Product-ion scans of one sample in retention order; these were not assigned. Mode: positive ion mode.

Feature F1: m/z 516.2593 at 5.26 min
strong (>30%): 398.2755 434.2532 436.2509
medium (5-30%): 399.2786 400.2738 435.2558 437.2556 438.2480 480.2807 516.2588
weak (<5%): 362.2990 401.2766 481.2812

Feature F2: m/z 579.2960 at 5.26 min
strong (>30%): 561.2861 579.2950
medium (5-30%): 461.2291 533.2540 534.2576 562.2861
weak (<5%): 433.2336 446.2055 449.2270 450.2361 460.2191 462.2348 463.2076 477.2624 523.3005 535.2614 550.2609 551.2610 551.3015 552.2732 563.2889 577.2776

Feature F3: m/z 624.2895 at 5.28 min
strong (>30%): 622.0286
medium (5-30%): 540.0044
weak (<5%): 477.9850 545.2521 558.0150

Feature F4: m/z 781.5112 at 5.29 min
strong (>30%): 567.3110 707.4348 781.5114
medium (5-30%): 301.0788 315.0929 373.1047 413.2103 487.3720 495.2904 496.2928 541.2988 554.3062 568.3170 569.3294 609.3615 623.3746 637.3967 665.4234 666.4299 695.4308 708.4402 709.4406 763.5010 764.5053 779.4921
weak (<5%): 185.0224 243.0667 429.1675 457.1971 485.2322 488.3791 533.3823 581.3306 595.3418 638.3977 667.4348

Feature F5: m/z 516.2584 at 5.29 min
strong (>30%): 398.2751 400.2733 434.2538 436.2523
medium (5-30%): 362.2968 399.2788 401.2720 435.2543 437.2521 480.2794 481.2861
weak (<5%): 438.2492 444.3016 516.2557

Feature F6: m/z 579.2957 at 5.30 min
strong (>30%): 561.2841 579.2957
medium (5-30%): 461.2325 533.2550 562.2875 577.2776
weak (<5%): 150.0731 311.2450 422.2449 460.2219 462.2486 463.2071 463.2358 473.2269 477.2573 489.2605 523.3133 534.2659 551.2585 563.2920 576.5483 577.3772

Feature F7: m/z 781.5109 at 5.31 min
strong (>30%): 567.3134 707.4349 708.4387 781.5099
medium (5-30%): 185.0215 201.0182 301.0785 373.1060 385.1765 413.2083 453.2057 457.2003 487.3722 495.2879 496.2941 541.2916 554.3063 568.3158 609.3606 623.3762 637.3919 665.4252 666.4305 695.4348 709.4378 763.4975 764.5020
weak (<5%): 315.0939 414.2129 509.2647 527.2826 581.3274 624.3774 638.3975 667.4236 779.4993

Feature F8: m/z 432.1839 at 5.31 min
strong (>30%): 396.2050 398.2045 432.1847
medium (5-30%): 126.0108 169.0342 182.0462 360.2256 397.2087
weak (<5%): 168.0245 338.1602 344.9698 399.2033

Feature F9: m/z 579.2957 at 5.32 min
strong (>30%): 561.2858 579.2950
medium (5-30%): 461.2280 562.2869 577.2791
weak (<5%): 460.2260 462.2298 476.2507 533.2528 551.2651 552.2768 563.2905

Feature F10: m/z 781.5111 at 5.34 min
strong (>30%): 567.3127 707.4364 708.4377 781.5103
medium (5-30%): 201.0163 301.0768 373.1026 385.1747 413.2086 457.1995 487.3733 495.2893 496.2932 554.3050 568.3150 586.3020 595.3482 609.3602 623.3801 637.3926 638.3937 665.4267 666.4343 679.4049 680.4113 695.4329 709.4442 763.4996 764.5023
weak (<5%): 315.0935 453.2097 485.2321 541.2983 581.3313 667.4037 779.4946

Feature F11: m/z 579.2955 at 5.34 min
strong (>30%): 561.2830 562.2891 579.2943
medium (5-30%): 460.2202 461.2343 533.2548 563.2883 577.2768
weak (<5%): 105.0421 251.1840 311.2481 325.2271 433.2296 446.2111 474.2380 476.2482 523.2964 549.2822 551.2660 576.5485

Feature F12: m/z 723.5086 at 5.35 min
strong (>30%): 311.2481 493.3843 561.4503 618.3217 634.3175 635.3250 708.3543
medium (5-30%): 95.0570 107.0570 121.0731 135.0906 149.1102 161.1107 217.1035 237.2061 251.1852 252.1887 303.2199 309.2288 312.2560 325.2266 345.2322 401.3325 419.3495 473.2249 494.3850 515.2444 562.4511 619.3235 636.3378 662.3193 705.4946 709.3539 720.5964 721.6023 723.5047

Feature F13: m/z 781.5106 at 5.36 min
strong (>30%): 707.4346 708.4396 781.5107
medium (5-30%): 301.0769 373.1016 385.1749 413.2090 457.1978 487.3689 495.2896 496.2922 554.3031 567.3137 568.3166 586.2949 609.3627 623.3752 637.3916 638.3984 667.4050 679.4032 680.4086 709.4398 763.5007 764.5036
weak (<5%): 185.0209 311.2480 315.0961 381.3023 453.2054 511.2475 555.3101 581.3265 595.3423 665.4255 695.4350

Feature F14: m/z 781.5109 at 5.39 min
strong (>30%): 679.4041 707.4370 781.5099
medium (5-30%): 301.0777 381.3047 385.1747 495.2885 496.2940 554.3061 567.3128 568.3156 637.3897 680.4101 681.4091 695.4380 708.4381 709.4479 763.5033 764.5020
weak (<5%): 201.0178 315.0930 373.1051 413.2090 457.1993 487.3722 511.2506 555.3050 586.2955 595.3405 609.3680 610.3668 623.3751 638.4000 667.4008 668.4044 779.5037

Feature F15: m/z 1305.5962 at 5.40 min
strong (>30%): 653.2983 654.3005
medium (5-30%): 549.2850 635.2885 655.3002 659.2866 675.2780
weak (<5%): 566.2889 636.2894 637.2987

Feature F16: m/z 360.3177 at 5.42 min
strong (>30%): 105.0411
medium (5-30%): 106.0448 122.0697 256.2495 360.3161
weak (<5%): 103.0251

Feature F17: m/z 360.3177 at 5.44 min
strong (>30%): 105.0411
medium (5-30%): 106.0449 122.0699 360.3172
weak (<5%): 103.0256 256.2505

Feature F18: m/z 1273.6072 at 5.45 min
strong (>30%): 637.3024 638.3058
medium (5-30%): 619.2917 620.2947 639.3082
weak (<5%): 559.2689

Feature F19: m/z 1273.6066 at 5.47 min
strong (>30%): 637.3024 638.3056
medium (5-30%): 619.2917 620.2955 639.3090
weak (<5%): 559.2695

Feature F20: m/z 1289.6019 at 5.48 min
strong (>30%): 659.2853
medium (5-30%): 637.3026 653.2983 654.3011 660.2888
weak (<5%): 638.3057

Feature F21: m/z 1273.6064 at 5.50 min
strong (>30%): 619.2919 637.3024 638.3062
medium (5-30%): 559.2699 620.2962 639.3080
weak (<5%): 621.2983

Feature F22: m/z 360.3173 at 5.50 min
strong (>30%): 105.0414
medium (5-30%): 106.0445 122.0696 256.2489 360.3176
weak (<5%): 103.0247

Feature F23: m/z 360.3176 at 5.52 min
strong (>30%): 105.0412 360.3169
medium (5-30%): 106.0448 122.0697 256.2498
weak (<5%): 103.0247

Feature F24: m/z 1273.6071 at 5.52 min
strong (>30%): 637.3026 638.3054
medium (5-30%): 619.2921 620.2960 639.3084
weak (<5%): 559.2693

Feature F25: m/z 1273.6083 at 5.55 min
strong (>30%): 619.2914 637.3028 638.3062
medium (5-30%): 559.2691 620.2951 639.3080
weak (<5%): 621.2981

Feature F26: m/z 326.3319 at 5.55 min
strong (>30%): 256.2491 326.3319
weak (<5%): 88.0444 102.0608 116.0809 158.1298 172.1481 257.2514

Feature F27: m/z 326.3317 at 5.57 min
strong (>30%): 256.2489 326.3313
medium (5-30%): 257.2523
weak (<5%): 88.0445 102.0620 144.1152

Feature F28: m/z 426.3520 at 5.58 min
strong (>30%): 366.3287 394.3251
medium (5-30%): 162.0906 367.3329 395.3283
weak (<5%): 102.0617 368.3355 426.3516

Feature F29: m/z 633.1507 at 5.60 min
strong (>30%): 559.2689 619.2921 633.1500
medium (5-30%): 223.0469 286.9964 301.0487 355.0619 356.0619 357.0593 560.2723 587.2640 620.2930
weak (<5%): 224.0467 225.0416 284.9976 285.9978 299.0536 300.0511 302.0486 358.0593 361.0184 371.0937 373.0900 431.0808 459.2151 473.2311 503.2406 504.2441 531.2377 549.2845 578.2920 588.2706 591.2602 591.2939 605.2781

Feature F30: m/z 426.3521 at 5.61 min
strong (>30%): 366.3284 394.3239
medium (5-30%): 162.0910 367.3312 395.3275
weak (<5%): 102.0617 144.0771 352.3108 368.3351 426.3520

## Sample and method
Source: Moorena bouillonii
Instrument: impact HD
Study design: Crude extracts of field-collected -cultured Moorena bouillonii and related Lyngbya cyanobacteria from many tropical sites were profiled by LC-MS/MS for molecular networking. Samples include QC and analysis blanks; sites include shrimp-associated and non-associated collections.
Run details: latitude and longitude as deposited: 5.43 S, 150.10 E; shrimp association: shrimp; extract: dichloromethane-methanol (2:1); material: cyanobacterial biomass; setting: Papua New Guinea
Title: Moorena bouillonii extracts
Accession: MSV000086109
